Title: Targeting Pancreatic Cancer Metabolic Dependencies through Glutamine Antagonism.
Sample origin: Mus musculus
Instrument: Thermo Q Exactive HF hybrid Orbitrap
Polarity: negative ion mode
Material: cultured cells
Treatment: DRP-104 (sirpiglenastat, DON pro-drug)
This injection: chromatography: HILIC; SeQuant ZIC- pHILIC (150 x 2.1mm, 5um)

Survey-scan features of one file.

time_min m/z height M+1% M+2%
16.83 190.971 8.8e4 - -
16.83 578.772 3.7e4 100 -
16.83 121.923 3.4e4 - -
16.86 622.988 6.0e4 18 -
16.88 121.945 3.1e4 - -
16.88 78.031 2.7e4 - -
16.90 205.831 1.2e5 9 -
16.94 248.023 1.8e5 8 5
16.94 94.963 8.3e4 - -
16.94 78.019 2.6e4 - -
16.96 207.829 4.0e4 - -
16.96 121.899 2.9e4 - -
16.96 121.944 2.8e4 - -
16.99 116.982 5.9e4 - -
16.99 121.922 3.7e4 - -
17.01 94.996 9.7e4 - -
17.01 191.067 7.6e4 - -
17.01 91.037 4.4e4 - -
17.01 164.959 3.3e4 - -
17.01 78.971 3.0e4 - -
17.01 185.081 2.7e4 - -
17.01 147.029 2.7e4 - -
17.01 78.018 2.6e4 - -
17.03 134.864 1.1e5 - -
17.03 190.970 4.9e4 - -
17.03 121.920 3.5e4 - -
17.03 114.900 3.4e4 - -
17.03 121.942 2.7e4 - -
17.03 78.040 2.7e4 - -
17.10 94.963 9.0e4 - -
17.10 128.035 4.7e4 - -
17.10 121.921 3.6e4 - -
17.12 91.005 4.4e4 - -
17.12 127.983 3.7e4 - -
17.12 78.945 2.8e4 - -
17.15 80.964 8.4e4 - -
17.17 191.066 6.2e4 - -
17.19 176.935 4.2e4 - -
17.19 185.081 3.0e4 - -
17.23 94.996 9.5e4 - -
17.23 127.896 5.2e4 - -
17.23 121.918 3.4e4 - -
17.23 114.901 3.0e4 - -
17.28 121.917 3.2e4 - -
17.28 164.959 2.9e4 - -
17.30 419.087 5.6e4 21 -
17.30 170.020 2.9e4 - -
17.30 179.055 2.7e4 - -
17.32 94.962 9.9e4 - -
17.35 114.935 1.9e5 - -
17.35 80.964 8.7e4 - -
17.35 190.972 5.0e4 - -
17.39 191.066 4.7e4 - -
17.39 93.018 3.5e4 - -
17.39 121.919 3.2e4 - -
17.39 173.009 2.9e4 - -
17.43 118.950 4.1e4 - -
17.45 96.986 3.3e4 - -
17.47 194.939 3.1e4 - -
17.47 174.954 2.7e4 - -
17.50 158.943 7.8e4 - -
17.52 121.920 2.9e4 - -
17.56 169.097 3.5e4 - -
17.56 93.018 3.2e4 - -
17.58 80.964 8.4e4 - -
17.67 143.915 3.1e4 - -
17.70 135.970 1.6e5 - -
17.70 158.943 6.0e4 - -
17.70 93.018 3.5e4 - -
17.70 96.986 3.3e4 - -
17.72 121.922 2.6e4 - -
17.78 89.042 9.3e4 - -
17.78 121.920 2.9e4 - -
17.83 128.035 3.3e4 - -
17.85 94.962 6.3e4 - -
17.85 94.991 6.1e4 - -
17.85 91.037 4.6e4 - -
17.85 118.950 3.7e4 - -
17.85 116.950 2.7e4 - -
17.89 121.919 3.0e4 - -
17.91 133.013 3.4e4 - -
17.91 157.122 3.0e4 - -
17.91 235.953 2.8e4 - -
17.96 169.097 3.8e4 - -
17.98 94.996 6.3e4 - -
17.98 121.028 5.4e4 - -
18.00 165.018 1.5e5 - -
18.00 94.963 9.4e4 - -
18.00 91.036 3.0e4 - -
18.00 172.916 2.9e4 - -
18.03 209.008 8.5e4 - -
18.03 91.005 4.5e4 - -
18.03 127.983 3.4e4 - -
18.03 116.905 2.9e4 - -
18.07 94.963 9.6e4 - -
18.09 94.996 1.0e5 - -
18.09 94.991 6.6e4 - -
18.12 91.037 4.9e4 - -
18.12 121.921 3.0e4 - -
18.12 191.067 2.8e4 - -
18.16 143.914 3.1e4 - -
18.16 236.920 2.9e4 - -
18.21 224.915 7.4e4 - -
18.23 121.921 2.9e4 - -
18.25 96.986 2.8e4 - -
18.36 195.905 1.2e5 7 -
18.36 94.962 7.0e4 - -
18.39 170.020 4.2e4 - -
18.39 116.951 3.1e4 - -
18.41 94.991 6.7e4 - -
18.46 121.919 3.0e4 - -
18.48 117.927 1.0e5 - -
18.48 99.924 4.6e4 - -
18.48 121.896 2.6e4 - -
18.50 116.950 3.8e4 - -
18.50 256.895 2.6e4 - -
18.57 94.963 1.2e5 - -
18.57 94.996 6.4e4 - -
18.57 172.916 4.6e4 - -
18.57 91.005 4.5e4 - -
18.57 76.957 2.8e4 - -
18.57 96.951 2.8e4 - -
18.57 166.015 2.7e4 - -
18.59 94.991 7.5e4 - -
18.59 93.018 3.3e4 - -
18.61 194.939 3.8e4 - -
18.64 323.145 4.5e4 - -
18.64 118.950 4.1e4 - -
18.66 121.919 3.2e4 - -
18.70 82.953 4.5e4 - -
18.73 127.983 4.5e4 - -
18.73 172.917 4.5e4 - -
18.73 91.006 4.1e4 - -
18.73 172.999 3.9e4 - -
18.73 167.057 2.7e4 - -
18.75 155.946 3.7e4 - -
18.75 121.920 3.1e4 - -
18.77 208.934 6.2e4 - -
18.79 94.991 8.3e4 - -
18.79 94.996 7.7e4 - -
18.79 172.915 5.1e4 - -
18.79 91.005 4.6e4 - -
18.81 128.034 4.7e4 - -
18.84 139.006 1.9e5 - -
18.86 94.962 1.0e5 - -
18.86 179.055 2.8e4 - -
18.91 94.996 1.1e5 - -
18.93 172.998 4.8e4 - -
18.93 76.981 2.9e4 - -
18.93 166.092 2.7e4 - -
18.95 94.997 1.1e5 - -
18.97 94.963 1.1e5 - -
18.97 91.037 4.1e4 - -
19.00 172.917 3.9e4 - -
19.00 127.983 3.8e4 - -
19.00 91.006 3.5e4 - -
19.00 185.081 2.9e4 - -
19.02 80.964 7.9e4 - -
19.02 272.882 7.1e4 - -
19.04 94.996 1.2e5 - -
19.04 121.028 5.4e4 - -
19.04 121.921 3.2e4 - -
19.07 118.950 3.0e4 - -
19.09 94.963 1.1e5 - -
19.09 116.904 3.6e4 - -
19.09 143.915 2.8e4 - -
19.11 93.018 3.4e4 - -
19.13 121.921 2.9e4 - -
19.15 169.097 5.3e4 - -
19.18 170.020 5.0e4 - -
19.18 91.006 3.9e4 - -
19.18 127.983 3.2e4 - -
19.18 116.951 3.0e4 - -
19.20 94.991 8.2e4 7 -
19.20 121.921 3.1e4 - -
19.22 93.018 3.7e4 - -
19.24 94.996 8.8e4 - -
19.24 127.983 4.2e4 - -
19.24 313.185 4.0e4 - -
19.24 172.997 3.9e4 - -
19.24 196.975 2.9e4 - -
19.27 319.062 8.3e4 - -
19.27 155.946 3.8e4 - -
19.27 121.924 3.0e4 - -
19.29 185.090 4.1e4 - -
19.29 265.056 3.4e4 - -
19.29 146.100 2.9e4 - -
19.31 172.915 4.9e4 - -
19.31 321.199 4.9e4 - -
19.31 170.020 4.4e4 - -
19.31 76.957 2.9e4 - -
19.31 166.015 2.7e4 - -
19.33 94.963 1.1e5 - -
19.33 327.077 4.8e4 - -
19.33 91.005 4.6e4 - -
19.35 89.042 9.7e4 - -
19.37 126.904 1.6e5 - -
19.37 121.921 3.0e4 - -
19.37 145.129 2.6e4 - -
19.40 94.996 1.1e5 - -
19.40 91.037 4.8e4 - -
19.40 172.999 4.7e4 - -
19.40 76.981 2.8e4 - -
19.40 188.939 2.7e4 - -
19.44 169.097 5.6e4 - -
19.48 93.018 3.7e4 - -
19.55 121.920 2.8e4 - -
19.57 94.996 1.1e5 - -
19.57 172.998 4.7e4 - -
19.57 91.036 4.7e4 - -
19.62 158.943 5.7e4 - -
19.64 132.867 4.6e4 - -
19.64 91.005 4.4e4 - -
19.64 172.999 4.1e4 - -
19.64 91.037 3.9e4 - -
19.66 121.921 3.1e4 - -
19.69 121.028 4.5e4 - -
19.69 155.946 3.6e4 - -
19.75 94.991 9.8e4 - -
19.75 158.943 5.7e4 - -
19.75 93.018 3.7e4 - -
19.77 121.919 3.0e4 - -
19.77 166.014 2.8e4 - -
19.80 94.963 1.1e5 - -
19.80 172.915 5.4e4 - -
19.80 127.983 4.9e4 - -
19.80 91.005 4.7e4 - -
19.80 155.946 4.5e4 - -
19.82 194.939 4.2e4 - -
19.87 172.998 5.5e4 - -
19.87 91.036 4.7e4 - -
19.89 94.996 1.2e5 - -
19.89 128.035 4.3e4 - -
19.89 170.020 4.2e4 - -
19.89 166.092 2.7e4 - -
19.93 153.112 5.1e4 - -
19.93 134.864 2.9e4 - -
19.95 94.996 1.1e5 - -
19.97 158.943 5.4e4 - -
19.97 121.920 3.1e4 - -
19.97 129.012 2.7e4 - -
20.02 172.999 5.5e4 - -
20.02 155.946 5.1e4 - -
20.02 91.037 4.6e4 - -
20.02 93.018 3.7e4 - -
20.02 76.981 2.9e4 - -
20.06 169.097 6.7e4 - -
20.09 172.916 5.7e4 - -
20.09 127.983 4.8e4 - -
20.13 111.007 4.3e4 - -
20.13 128.035 4.2e4 - -
20.13 93.018 3.5e4 - -
20.13 121.922 2.9e4 - -
20.15 237.124 6.3e4 - -
20.15 155.946 5.1e4 - -
20.15 170.020 3.9e4 - -
20.17 91.037 4.6e4 - -
20.20 114.935 1.9e5 - -
20.20 134.864 3.2e4 - -
20.22 93.018 3.3e4 - -
20.22 303.071 3.1e4 - -
20.24 195.085 7.5e4 - -
20.24 91.005 4.8e4 - -
20.24 183.067 3.5e4 - -
20.24 178.059 3.2e4 - -
20.24 235.078 3.0e4 - -
20.24 154.912 2.6e4 - -
20.26 167.057 2.9e4 - -
20.28 205.094 1.6e5 - -
20.28 245.086 4.9e4 - -
20.28 93.018 4.0e4 - -
20.28 121.920 3.1e4 - -
20.28 178.058 2.7e4 - -
20.30 187.070 3.5e4 - -
20.35 187.070 4.9e4 - -
20.35 135.029 3.0e4 - -
20.35 182.109 2.7e4 - -
20.37 183.066 2.9e4 - -
20.37 121.920 2.9e4 - -
20.39 94.996 1.2e5 - -
20.39 172.998 5.3e4 - -
20.39 91.036 4.8e4 - -
20.39 183.156 3.2e4 - -
20.39 76.981 2.8e4 - -
20.39 157.123 2.7e4 - -
20.39 329.029 2.6e4 - -
20.43 94.996 6.6e4 - -
20.43 121.919 3.0e4 - -
20.47 238.891 1.0e5 - -
20.50 139.006 9.5e4 - -
20.50 134.864 3.5e4 - -
20.52 80.964 7.9e4 - -
20.52 114.901 3.0e4 - -
20.56 91.005 4.7e4 - -
20.56 76.956 2.8e4 - -
20.63 313.930 2.9e4 - -
20.65 94.991 1.3e5 - -
20.65 172.917 4.5e4 - -
20.67 156.943 2.8e4 - -
20.70 170.020 3.6e4 - -
20.72 94.996 9.0e4 - -
20.72 134.864 3.6e4 - -
20.76 91.005 5.0e4 - -
20.76 93.018 4.0e4 - -
20.76 134.972 2.9e4 - -
20.85 94.996 1.1e5 - -
20.87 166.091 2.7e4 - -
20.90 121.920 2.7e4 - -
20.92 172.916 5.3e4 - -
20.92 93.018 3.3e4 - -
20.94 122.966 6.4e4 - -
20.97 114.935 1.7e5 - -
20.99 139.006 1.1e5 - -
20.99 167.057 2.7e4 - -
21.01 94.963 1.1e5 - -
21.01 91.005 4.9e4 - -
21.01 127.983 4.6e4 - -
21.03 94.991 1.5e5 - -
21.03 172.916 5.3e4 - -
21.03 93.018 3.6e4 - -
21.06 194.939 5.1e4 - -
21.06 170.020 3.5e4 - -
21.10 91.037 5.0e4 - -
21.13 114.935 1.7e5 - -
21.13 172.998 5.7e4 - -
21.13 121.918 2.9e4 - -
21.15 94.996 1.2e5 - -
21.17 165.018 8.1e4 - -
21.17 93.018 3.9e4 - -
21.19 134.864 4.1e4 - -
21.19 156.943 3.0e4 - -
21.22 94.963 1.2e5 - -
21.24 94.996 1.2e5 - -
21.28 94.991 1.4e5 - -
21.28 91.006 3.8e4 - -
21.30 172.917 5.6e4 - -
21.30 188.938 5.4e4 - -
21.30 127.983 4.5e4 - -
21.30 128.036 3.4e4 - -
21.33 121.920 2.9e4 - -
21.33 127.896 2.8e4 - -
21.37 94.962 8.6e4 - -
21.42 158.943 5.5e4 - -
21.42 170.020 2.9e4 - -
21.44 114.935 1.8e5 - -
21.44 114.900 2.8e4 - -
21.49 94.963 6.1e4 - -
21.53 121.921 3.0e4 - -
21.55 166.092 3.0e4 - -
21.58 93.018 3.7e4 - -
21.60 139.006 1.2e5 - -
21.60 132.867 6.6e4 - -
21.62 94.996 1.2e5 - -
21.62 121.921 2.9e4 - -
21.64 167.057 2.9e4 - -
21.67 114.935 1.7e5 - -
21.67 155.946 5.2e4 - -
21.69 94.963 1.2e5 - -
21.69 94.996 1.0e5 - -
21.69 158.943 4.6e4 - -
21.69 134.864 4.1e4 - -
21.73 172.999 4.9e4 - -
21.73 91.037 4.0e4 - -
21.76 114.935 1.8e5 - -
21.76 132.866 5.2e4 - -
21.76 156.943 3.3e4 - -
21.78 121.922 2.9e4 - -
21.78 167.057 2.7e4 - -
21.80 172.998 6.1e4 - -
21.80 154.981 2.9e4 - -
21.83 139.006 1.1e5 - -
21.85 76.981 3.0e4 - -
21.87 94.996 1.2e5 - -
21.87 91.037 4.8e4 - -
21.92 158.943 4.3e4 - -
21.94 94.963 9.6e4 - -
21.94 172.999 5.1e4 - -
21.94 91.037 4.2e4 - -
22.01 93.018 4.4e4 - -
22.01 206.046 3.6e4 - -
22.03 121.921 2.7e4 - -
22.05 169.097 6.7e4 - -
22.07 132.867 4.8e4 - -
22.10 94.991 1.7e5 - -
22.10 139.006 1.2e5 - -
22.10 121.919 2.9e4 - -
22.12 94.963 1.2e5 - -
22.12 155.946 5.5e4 - -
22.12 204.912 3.1e4 - -
22.14 94.996 6.3e4 - -
22.14 156.943 3.6e4 - -
22.16 172.917 5.8e4 - -
22.16 172.999 5.0e4 - -
22.16 91.005 4.5e4 - -
22.16 127.983 4.3e4 - -
22.16 76.957 2.7e4 - -
22.16 154.912 2.6e4 - -
22.19 158.943 4.7e4 - -
22.19 166.015 2.6e4 - -
22.21 165.018 7.7e4 - -
